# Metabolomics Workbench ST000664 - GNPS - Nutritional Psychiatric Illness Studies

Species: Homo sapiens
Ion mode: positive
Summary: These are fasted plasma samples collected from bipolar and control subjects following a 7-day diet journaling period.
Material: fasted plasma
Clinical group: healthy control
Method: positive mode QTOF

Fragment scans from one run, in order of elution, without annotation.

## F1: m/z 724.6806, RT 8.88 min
1) [55.0565 1]
2) [83.0867 4]
3) [100.1135 68]
4) [323.2268 12]
5) [324.2312 8]
6) [341.2421 2]
7) [342.2401 1]
8) [379.2507 1]
9) [380.2563 2]
10) [397.2620 1]
11) [398.2603 1]
12) [608.4781 1]
13) [664.5251 24]
14) [682.5273 1]
15) [707.4951 1]
16) [724.6825 100]

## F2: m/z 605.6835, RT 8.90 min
1) [195.0356 22]
2) [217.0212 100]
3) [218.0289 23]
4) [264.2670 26]
5) [411.0412 89]
6) [411.3151 8]
7) [412.0596 24]

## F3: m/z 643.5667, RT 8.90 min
1) [267.2686 5]
2) [268.2718 4]
3) [285.2791 2]
4) [341.3034 46]
5) [342.3074 48]
6) [606.6234 6]
7) [607.5639 21]
8) [608.5642 100]
9) [609.6034 11]
10) [609.6320 4]
11) [609.8318 2]
12) [609.9696 9]
13) [610.0136 5]
14) [610.1808 17]
15) [610.3718 16]
16) [610.5593 10]
17) [610.7427 3]
18) [626.5771 6]

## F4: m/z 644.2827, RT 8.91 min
1) [267.2679 1]
2) [268.2717 2]
3) [341.3051 17]
4) [342.3090 29]
5) [343.3119 16]
6) [607.5678 8]
7) [608.5670 37]
8) [609.5695 100]
9) [611.1872 2]
10) [627.5807 4]

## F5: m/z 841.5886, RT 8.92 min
1) [184.0730 2]
2) [217.0185 62]
3) [647.5559 100]
4) [723.5366 3]
5) [841.5836 79]

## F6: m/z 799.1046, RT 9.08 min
1) [217.0185 59]
2) [393.0368 3]
3) [411.0476 100]
4) [587.0622 6]
5) [605.0723 35]
6) [781.0856 1]
7) [799.1049 19]

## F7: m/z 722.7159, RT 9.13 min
1) [59.0626 10]
2) [147.1177 1]
3) [161.1345 1]
4) [303.2305 1]
5) [369.3532 13]
6) [397.2685 1]
7) [423.3538 1]
8) [607.5613 2]
9) [623.6437 2]
10) [646.6501 3]
11) [664.6433 1]
12) [664.6673 1]
13) [671.5727 1]
14) [704.6776 1]
15) [705.4940 2]
16) [720.3962 1]
17) [722.7123 100]

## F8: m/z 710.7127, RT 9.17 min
1) [59.0620 10]
2) [264.2773 2]
3) [411.3410 8]
4) [437.3589 2]
5) [439.3734 6]
6) [465.3919 8]
7) [467.4149 3]
8) [493.4256 11]
9) [521.4558 11]
10) [549.4922 2]
11) [605.6501 2]
12) [606.9944 2]
13) [623.6258 3]
14) [623.6621 4]
15) [647.6515 2]
16) [675.6259 3]
17) [693.6295 2]
18) [710.7098 100]

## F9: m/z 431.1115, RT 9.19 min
1) [116.9686 17]
2) [134.9776 4]
3) [152.9886 1]
4) [195.0358 66]
5) [237.0831 100]
6) [431.1125 9]

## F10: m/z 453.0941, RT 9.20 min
1) [156.9660 1]
2) [217.0175 34]
3) [232.9828 2]
4) [259.0646 100]
5) [260.3046 1]
6) [330.8826 2]
7) [333.1480 3]
8) [356.8900 2]
9) [393.1725 2]
10) [393.1823 3]
11) [395.1745 2]
12) [417.3161 2]
13) [453.0925 35]

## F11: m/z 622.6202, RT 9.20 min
1) [195.0405 5]
2) [264.2665 3]
3) [268.2997 57]
4) [268.3265 4]
5) [286.3079 10]
6) [309.2771 4]
7) [311.2895 4]
8) [325.3047 9]
9) [338.3434 4]
10) [340.3570 5]
11) [354.3741 22]
12) [368.4020 7]
13) [371.0497 11]
14) [557.2584 3]
15) [602.7310 4]
16) [604.6353 100]
17) [605.5908 10]
18) [620.6465 3]

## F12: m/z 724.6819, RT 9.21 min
1) [59.0628 5]
2) [83.0860 1]
3) [100.1121 30]
4) [323.2298 4]
5) [324.2307 3]
6) [360.3448 1]
7) [380.2523 1]
8) [425.3798 2]
9) [451.3445 2]
10) [607.3925 1]
11) [609.5143 1]
12) [648.6491 1]
13) [663.5427 1]
14) [664.5264 7]
15) [664.5578 1]
16) [688.7033 1]
17) [722.3423 1]
18) [724.6793 100]

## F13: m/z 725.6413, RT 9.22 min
1) [59.0629 10]
2) [60.0691 1]
3) [83.0872 1]
4) [100.1138 8]
5) [101.1139 1]
6) [101.1215 1]
7) [195.0399 1]
8) [323.2242 1]
9) [325.2321 1]
10) [362.2786 1]
11) [665.4872 1]
12) [665.5364 1]
13) [666.4888 1]
14) [708.5125 2]
15) [708.6316 1]
16) [723.3320 1]
17) [723.4194 1]
18) [725.6522 100]

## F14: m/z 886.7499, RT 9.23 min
1) [184.0734 1]
2) [277.2174 1]
3) [565.4778 1]
4) [573.4870 1]
5) [575.5037 6]
6) [587.4639 11]
7) [589.4832 30]
8) [591.4944 6]
9) [591.5408 1]
10) [599.5042 16]
11) [601.5180 6]
12) [613.4839 6]
13) [692.5543 1]
14) [828.5978 2]
15) [851.7048 1]
16) [869.7245 19]
17) [883.9150 1]
18) [886.7437 100]

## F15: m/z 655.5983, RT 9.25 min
1) [59.0633 19]
2) [147.1232 4]
3) [195.0340 6]
4) [237.0785 11]
5) [369.3453 32]
6) [370.3392 4]
7) [370.3571 24]
8) [370.3727 4]
9) [550.6351 54]
10) [582.2414 20]
11) [620.5880 5]
12) [637.6071 34]
13) [638.3110 27]
14) [655.5924 100]

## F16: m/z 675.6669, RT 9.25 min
1) [281.2842 1]
2) [360.3524 35]
3) [638.5792 2]
4) [640.6266 100]
5) [642.2864 2]
6) [658.6379 4]
7) [675.6569 6]

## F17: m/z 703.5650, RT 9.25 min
1) [184.0728 9]
2) [195.0335 1]
3) [247.1325 1]
4) [317.2089 3]
5) [335.2187 3]
6) [509.3028 2]
7) [563.4582 2]
8) [585.4568 3]
9) [589.4729 2]
10) [614.4813 2]
11) [615.4794 20]
12) [617.4426 2]
13) [632.4827 5]
14) [685.5328 6]
15) [685.5690 5]
16) [686.5561 3]
17) [701.2856 1]
18) [703.5704 100]

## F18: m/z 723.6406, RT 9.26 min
1) [59.0625 10]
2) [323.2290 11]
3) [335.2274 1]
4) [341.2277 2]
5) [424.3802 3]
6) [608.5725 12]
7) [636.6702 4]
8) [663.4624 2]
9) [663.4955 4]
10) [663.5263 10]
11) [663.5566 1]
12) [663.5766 2]
13) [664.6373 2]
14) [665.6559 3]
15) [681.6522 2]
16) [706.4790 2]
17) [706.5024 3]
18) [723.6341 100]

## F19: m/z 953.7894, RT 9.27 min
1) [59.0630 3]
2) [184.0743 9]
3) [195.0410 3]
4) [531.2589 2]
5) [640.6279 13]
6) [675.5712 2]
7) [675.6007 2]
8) [675.6718 5]
9) [680.6181 5]
10) [758.5640 7]
11) [759.5758 63]
12) [846.5411 2]
13) [846.5699 2]
14) [893.5895 7]
15) [895.7350 3]
16) [936.7072 3]
17) [936.7737 2]
18) [953.7856 100]

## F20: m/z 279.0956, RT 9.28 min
1) [54.9877 2]
2) [77.0414 2]
3) [98.9764 95]
4) [116.9859 3]
5) [149.0237 31]
6) [158.0130 3]
7) [158.9967 48]
8) [159.0322 41]
9) [171.0359 2]
10) [173.0514 7]
11) [177.0086 6]
12) [177.0410 4]
13) [201.0455 52]
14) [205.0840 2]
15) [219.0193 4]
16) [219.0550 18]
17) [219.0887 9]
18) [279.0946 100]

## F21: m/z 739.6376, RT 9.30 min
1) [59.0616 3]
2) [80.9477 3]
3) [195.0422 1]
4) [439.3714 5]
5) [577.5031 3]
6) [680.6238 100]
7) [681.3317 3]
8) [681.6237 18]
9) [681.6478 2]
10) [681.6624 2]
11) [704.5765 3]
12) [721.6887 2]

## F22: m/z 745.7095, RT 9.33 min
1) [88.0765 34]
2) [184.0720 1]
3) [195.0345 1]
4) [663.5654 2]
5) [685.3970 1]
6) [728.6321 1]
7) [745.7042 100]

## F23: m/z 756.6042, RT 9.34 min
1) [100.1120 2]
2) [184.0805 1]
3) [336.1819 1]
4) [337.2439 18]
5) [355.2581 4]
6) [397.2875 2]
7) [416.3141 1]
8) [636.5383 1]
9) [696.4053 1]
10) [696.4873 1]
11) [696.5867 39]
12) [738.5668 1]
13) [754.1921 1]
14) [756.6085 100]

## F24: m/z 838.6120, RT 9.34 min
1) [419.2445 9]
2) [543.4407 7]
3) [551.4987 2]
4) [565.4845 3]
5) [577.5114 4]
6) [593.5049 2]
7) [595.4621 2]
8) [597.4785 2]
9) [599.5063 3]
10) [680.6355 3]
11) [761.4934 4]
12) [761.5210 3]
13) [773.5410 6]
14) [778.5894 100]
15) [791.5649 3]
16) [821.6517 2]
17) [821.6918 2]
18) [838.6196 58]

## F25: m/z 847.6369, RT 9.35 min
1) [116.9686 5]
2) [134.9786 2]
3) [152.9873 1]
4) [195.0363 100]
5) [680.6324 7]
6) [787.5736 2]
7) [787.6093 1]
8) [788.5553 1]
9) [830.7509 2]
10) [847.6432 38]

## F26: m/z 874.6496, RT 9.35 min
1) [184.0759 1]
2) [195.0342 1]
3) [217.0179 50]
4) [575.5048 7]
5) [577.5252 7]
6) [601.5239 6]
7) [680.6222 100]
8) [871.8186 1]
9) [874.6548 86]

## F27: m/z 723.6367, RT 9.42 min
1) [59.0631 24]
2) [311.2568 15]
3) [323.2231 38]
4) [341.2327 9]
5) [379.2500 15]
6) [397.2637 6]
7) [608.5484 15]
8) [608.5715 20]
9) [618.6080 6]
10) [636.6663 15]
11) [663.4439 14]
12) [663.4822 5]
13) [663.5169 53]
14) [663.5592 11]
15) [688.6237 16]
16) [705.7095 10]
17) [706.5245 23]
18) [723.6281 100]

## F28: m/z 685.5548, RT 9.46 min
1) [313.2738 1]
2) [317.2084 7]
3) [340.3505 1]
4) [341.3055 5]
5) [342.3095 6]
6) [369.3514 1]
7) [383.3507 5]
8) [384.3534 6]
9) [412.3882 1]
10) [648.5301 1]
11) [649.5919 2]
12) [649.6200 2]
13) [650.6149 100]
14) [651.4330 1]
15) [668.6269 3]
16) [685.5480 69]

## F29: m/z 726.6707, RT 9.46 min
1) [59.0625 12]
2) [100.1127 3]
3) [285.2093 2]
4) [299.2386 2]
5) [323.2252 4]
6) [367.3433 2]
7) [393.3592 2]
8) [411.3547 3]
9) [429.3730 3]
10) [481.4240 2]
11) [543.4973 4]
12) [611.5358 5]
13) [663.5270 3]
14) [685.4326 1]
15) [685.4501 3]
16) [708.7050 3]
17) [708.7221 4]
18) [726.6740 100]

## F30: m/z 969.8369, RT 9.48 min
1) [184.0739 22]
2) [195.0323 2]
3) [344.9973 2]
4) [367.2155 1]
5) [621.4686 5]
6) [685.5374 3]
7) [775.6534 7]
8) [865.5852 4]
9) [865.6205 6]
10) [887.6982 4]
11) [907.5501 2]
12) [909.4824 1]
13) [909.5474 6]
14) [909.6367 3]
15) [909.6912 2]
16) [952.7308 1]
17) [952.7657 1]
18) [969.8391 100]

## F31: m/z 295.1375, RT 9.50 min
1) [114.9528 2]
2) [116.9682 56]
3) [117.9718 1]
4) [134.9780 7]
5) [152.9880 4]
6) [177.0216 1]
7) [195.0362 100]
8) [196.0399 4]
9) [237.0838 95]
10) [277.2159 1]
11) [295.1386 2]

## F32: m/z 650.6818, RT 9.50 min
1) [264.2678 7]
2) [268.2953 4]
3) [268.3109 1]
4) [282.2761 3]
5) [282.3147 17]
6) [296.3339 4]
7) [300.3247 3]
8) [300.3409 1]
9) [314.3398 1]
10) [368.3909 7]
11) [382.3951 1]
12) [456.3115 1]
13) [614.6534 3]
14) [630.6069 1]
15) [632.6656 44]
16) [633.5892 2]
17) [633.6585 1]
18) [650.6760 100]

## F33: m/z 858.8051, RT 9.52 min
1) [184.0732 2]
2) [195.0354 3]
3) [545.4534 2]
4) [547.4716 100]
5) [549.4867 60]
6) [571.4708 2]
7) [573.4897 6]
8) [575.5027 26]
9) [585.4615 3]
10) [587.4692 2]
11) [599.5048 3]
12) [601.5176 2]
13) [613.4772 4]
14) [763.4986 2]
15) [775.5475 2]
16) [793.5428 3]
17) [823.6935 2]
18) [841.6945 29]

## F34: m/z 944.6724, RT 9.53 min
1) [341.3076 19]
2) [359.3193 39]
3) [427.2568 5]
4) [471.2265 5]
5) [483.3926 16]
6) [491.3642 6]
7) [491.4096 6]
8) [553.3109 23]
9) [569.3331 100]
10) [597.4316 7]
11) [599.5142 5]
12) [625.4720 11]
13) [750.6202 8]
14) [840.5335 5]
15) [884.5276 13]
16) [884.6025 8]
17) [927.6360 5]
18) [944.6797 49]

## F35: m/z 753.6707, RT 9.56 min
1) [59.0624 11]
2) [100.1133 1]
3) [133.0905 1]
4) [191.1062 1]
5) [362.2879 2]
6) [369.3470 2]
7) [453.3870 1]
8) [536.5191 1]
9) [693.5356 4]
10) [694.5246 1]
11) [736.6165 1]
12) [753.6646 100]

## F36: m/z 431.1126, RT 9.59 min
1) [116.9682 17]
2) [134.9783 3]
3) [152.9897 1]
4) [195.0362 72]
5) [237.0827 100]
6) [387.0054 1]
7) [431.1113 8]

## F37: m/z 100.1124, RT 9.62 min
1) [53.0416 4]
2) [55.0572 100]
3) [83.0874 71]
4) [100.1141 57]

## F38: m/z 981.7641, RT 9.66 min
1) [59.0638 4]
2) [221.0844 3]
3) [281.0507 4]
4) [282.0523 2]
5) [355.0699 3]
6) [429.0869 4]
7) [430.0844 2]
8) [503.1107 4]
9) [504.1168 5]
10) [656.5011 2]
11) [703.6210 4]
12) [787.5952 4]
13) [787.6251 6]
14) [899.7374 2]
15) [921.6366 4]
16) [963.7381 2]
17) [964.7343 30]
18) [981.7759 100]

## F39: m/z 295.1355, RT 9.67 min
1) [59.0648 1]
2) [88.9385 1]
3) [114.9526 2]
4) [116.9679 55]
5) [117.9728 1]
6) [134.9789 6]
7) [152.9899 3]
8) [195.0364 99]
9) [196.0391 4]
10) [237.0833 100]
11) [295.1333 5]

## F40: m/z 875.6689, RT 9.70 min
1) [59.0633 9]
2) [195.0358 100]
3) [575.5023 10]
4) [576.5062 25]
5) [577.5220 28]
6) [578.5024 12]
7) [578.5237 17]
8) [597.4796 8]
9) [600.5206 7]
10) [601.5190 29]
11) [602.5282 35]
12) [604.5338 16]
13) [681.6351 7]
14) [800.6663 8]
15) [858.7172 10]
16) [871.6613 7]
17) [871.7006 14]
18) [872.8905 6]

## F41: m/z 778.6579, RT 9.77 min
1) [221.0483 15]
2) [473.3273 26]
3) [479.4075 30]
4) [481.4233 56]
5) [493.4237 13]
6) [505.4238 26]
7) [507.4380 44]
8) [519.4401 43]
9) [521.4527 21]
10) [522.5245 29]
11) [533.4521 21]
12) [535.4732 26]
13) [547.4714 18]
14) [561.4829 36]
15) [575.5027 21]
16) [589.5138 13]
17) [743.6195 100]
18) [761.6311 15]

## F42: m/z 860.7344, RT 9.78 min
1) [313.2737 1]
2) [545.4607 3]
3) [547.4750 4]
4) [549.4875 58]
5) [551.5003 25]
6) [561.4486 1]
7) [571.4756 1]
8) [573.4871 3]
9) [575.5046 4]
10) [577.5190 11]
11) [580.4312 1]
12) [587.4677 3]
13) [589.4865 1]
14) [597.4815 1]
15) [597.5020 1]
16) [717.6310 1]
17) [843.7011 15]
18) [860.7272 100]

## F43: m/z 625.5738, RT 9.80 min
1) [59.0631 3]
2) [195.0356 16]
3) [222.7891 1]
4) [222.8944 2]
5) [227.1731 4]
6) [229.7436 1]
7) [237.0841 16]
8) [285.1756 4]
9) [341.3033 23]
10) [431.1186 9]
11) [432.1109 3]
12) [545.3995 4]
13) [607.5670 100]
14) [608.6093 4]

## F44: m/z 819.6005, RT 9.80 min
1) [195.0361 96]
2) [519.4294 15]
3) [520.4622 11]
4) [521.4471 22]
5) [522.4440 16]
6) [522.4691 18]
7) [523.4484 12]
8) [524.4610 23]
9) [547.4631 16]
10) [548.4639 15]
11) [573.4667 17]
12) [574.4752 11]
13) [576.5071 17]
14) [601.5192 22]
15) [603.5220 13]
16) [604.5372 17]
17) [802.6830 29]
18) [819.6085 100]

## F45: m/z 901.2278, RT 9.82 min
1) [100.1147 2]
2) [595.7518 2]
3) [595.7766 2]
4) [596.7676 19]
5) [597.4692 2]
6) [597.7816 11]
7) [599.5096 4]
8) [600.4794 2]
9) [601.5037 4]
10) [601.5351 2]
11) [603.5198 2]
12) [611.8849 2]
13) [611.9026 3]
14) [612.8773 17]
15) [612.9164 3]
16) [613.8893 7]
17) [884.6708 2]
18) [901.2338 100]

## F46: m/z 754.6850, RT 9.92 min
1) [299.2584 1]
2) [453.3950 1]
3) [467.3713 1]
4) [467.4124 5]
5) [481.4227 30]
6) [495.4401 30]
7) [507.8325 1]
8) [509.4541 51]
9) [523.4700 17]
10) [537.4821 10]
11) [551.5040 4]
12) [565.5229 2]
13) [647.5355 1]
14) [695.4960 1]
15) [736.6851 1]
16) [737.6945 1]
17) [752.2755 1]
18) [754.6851 100]

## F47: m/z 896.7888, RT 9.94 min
1) [261.2205 4]
2) [263.2336 4]
3) [337.2729 3]
4) [338.2770 4]
5) [574.4949 4]
6) [575.4959 5]
7) [596.4729 13]
8) [597.4839 37]
9) [598.4897 76]
10) [599.4965 99]
11) [600.5068 63]
12) [601.5096 71]
13) [602.5179 7]
14) [603.5295 7]
15) [625.5089 5]
16) [861.7137 13]
17) [879.7339 100]
18) [893.8799 4]

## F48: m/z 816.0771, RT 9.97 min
1) [184.0731 100]
2) [427.0112 6]
3) [428.0186 10]
4) [516.5016 9]
5) [516.5458 7]
6) [518.5413 20]
7) [519.4367 22]
8) [575.5048 28]
9) [577.5084 9]
10) [577.5315 11]
11) [604.0035 11]
12) [604.0350 24]
13) [622.0278 15]
14) [731.6529 11]
15) [756.5923 8]
16) [758.5385 8]
17) [798.0560 15]
18) [798.7673 44]

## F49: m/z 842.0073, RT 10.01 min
1) [217.0157 61]
2) [231.1864 47]
3) [453.0906 32]
4) [454.0942 36]
5) [575.5164 36]
6) [577.5126 43]
7) [599.5321 38]
8) [603.5181 38]
9) [647.5613 51]
10) [648.1320 38]
11) [648.5475 45]
12) [742.9952 42]
13) [743.0225 81]
14) [783.5746 56]
15) [784.5798 37]
16) [824.6392 45]
17) [824.7920 100]
18) [825.7018 38]

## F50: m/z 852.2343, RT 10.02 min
1) [547.4614 10]
2) [547.7680 24]
3) [548.4770 24]
4) [548.7747 36]
5) [549.4810 31]
6) [549.7849 6]
7) [550.4872 13]
8) [571.4724 7]
9) [572.4760 14]
10) [573.4780 11]
11) [574.4955 13]
12) [575.4982 10]
13) [600.5092 14]
14) [601.5102 13]
15) [611.8875 23]
16) [612.8805 15]
17) [849.9996 5]
18) [852.2265 100]

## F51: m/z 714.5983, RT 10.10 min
1) [135.1183 2]
2) [147.1168 2]
3) [161.1333 3]
4) [175.1489 2]
5) [203.1763 2]
6) [215.1828 1]
7) [229.1972 1]
8) [233.2241 1]
9) [243.2108 2]
10) [259.2467 2]
11) [273.2679 1]
12) [287.2719 3]
13) [367.3339 12]
14) [368.3429 2]
15) [369.3524 100]
16) [385.3437 8]
17) [441.3239 2]
18) [714.6063 40]

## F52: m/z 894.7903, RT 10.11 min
1) [197.0813 3]
2) [285.2279 3]
3) [293.2258 4]
4) [311.2375 9]
5) [313.2733 5]
6) [547.4691 6]
7) [549.4869 100]
8) [573.4858 16]
9) [575.5020 26]
10) [595.4703 13]
11) [597.4852 10]
12) [599.5032 8]
13) [621.4874 27]
14) [623.5034 21]
15) [649.5145 13]
16) [859.7137 3]
17) [877.7252 29]
18) [891.8884 2]

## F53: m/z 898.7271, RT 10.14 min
1) [261.2222 4]
2) [575.4955 9]
3) [576.5033 8]
4) [577.5080 10]
5) [597.4860 14]
6) [598.4915 47]
7) [599.4980 69]
8) [600.5067 77]
9) [601.5110 96]
10) [602.5226 55]
11) [603.5256 59]
12) [624.5067 7]
13) [625.5122 10]
14) [626.5207 5]
15) [627.5242 7]
16) [863.7371 12]
17) [881.7502 100]
18) [895.9013 6]

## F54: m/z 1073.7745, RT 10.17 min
1) [116.9684 5]
2) [134.9792 1]
3) [195.0364 100]
4) [890.8435 1]
5) [1073.7665 91]

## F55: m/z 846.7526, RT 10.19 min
1) [237.2219 5]
2) [245.2269 4]
3) [263.2377 14]
4) [265.2534 5]
5) [311.2589 4]
6) [313.2741 5]
7) [547.4678 85]
8) [549.4833 100]
9) [551.0219 5]
10) [573.4831 88]
11) [575.4984 88]
12) [577.5141 5]
13) [601.5146 87]
14) [603.5292 10]
15) [811.7151 11]
16) [829.7233 47]
17) [844.0398 9]
18) [846.7465 56]

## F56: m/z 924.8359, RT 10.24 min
1) [339.2865 10]
2) [575.5023 13]
3) [576.5057 34]
4) [577.5073 31]
5) [601.5179 32]
6) [602.5213 88]
7) [603.5256 88]
8) [604.5356 14]
9) [605.5380 16]
10) [623.5052 10]
11) [624.5059 32]
12) [625.5108 47]
13) [626.5199 45]
14) [627.5242 55]
15) [650.5210 27]
16) [651.5250 36]
17) [889.7524 8]
18) [907.7643 100]

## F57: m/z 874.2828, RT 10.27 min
1) [263.2373 4]
2) [313.2745 2]
3) [573.4871 14]
4) [574.4900 29]
5) [575.5005 60]
6) [576.5035 100]
7) [577.5101 29]
8) [578.5209 14]
9) [579.5228 3]
10) [599.5023 34]
11) [600.5048 75]
12) [601.5123 25]
13) [602.5205 21]
14) [603.5245 5]
15) [838.7319 5]
16) [856.7432 32]
17) [857.7474 14]
18) [870.9608 2]

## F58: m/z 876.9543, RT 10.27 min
1) [263.2349 4]
2) [264.2397 3]
3) [574.4885 10]
4) [575.4954 30]
5) [576.5003 59]
6) [577.5070 94]
7) [578.5106 100]
8) [579.5143 68]
9) [580.5248 12]
10) [581.5309 7]
11) [600.5023 21]
12) [601.5079 51]
13) [602.5109 75]
14) [603.5159 60]
15) [604.5251 19]
16) [605.5245 10]
17) [841.7459 6]
18) [859.7527 70]

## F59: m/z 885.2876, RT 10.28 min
1) [264.2716 16]
2) [563.4991 55]
3) [564.5023 23]
4) [580.8285 46]
5) [581.8331 31]
6) [586.5856 13]
7) [611.4910 9]
8) [612.4944 9]
9) [612.8859 22]
10) [613.8944 10]
11) [622.5137 8]
12) [850.7186 7]
13) [866.8201 58]
14) [867.7190 8]
15) [867.8317 23]
16) [868.7260 10]
17) [878.7224 55]
18) [885.2865 100]

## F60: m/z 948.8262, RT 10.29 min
1) [313.2509 15]
2) [337.2747 6]
3) [339.2881 9]
4) [575.5023 26]
5) [599.4995 10]
6) [601.5178 100]
7) [603.5312 7]
8) [623.5038 10]
9) [625.5161 31]
10) [627.5309 53]
11) [629.5494 11]
12) [649.5188 67]
13) [651.5338 70]
14) [653.5493 8]
15) [675.5285 31]
16) [913.7670 6]
17) [931.7723 88]
18) [945.7580 5]
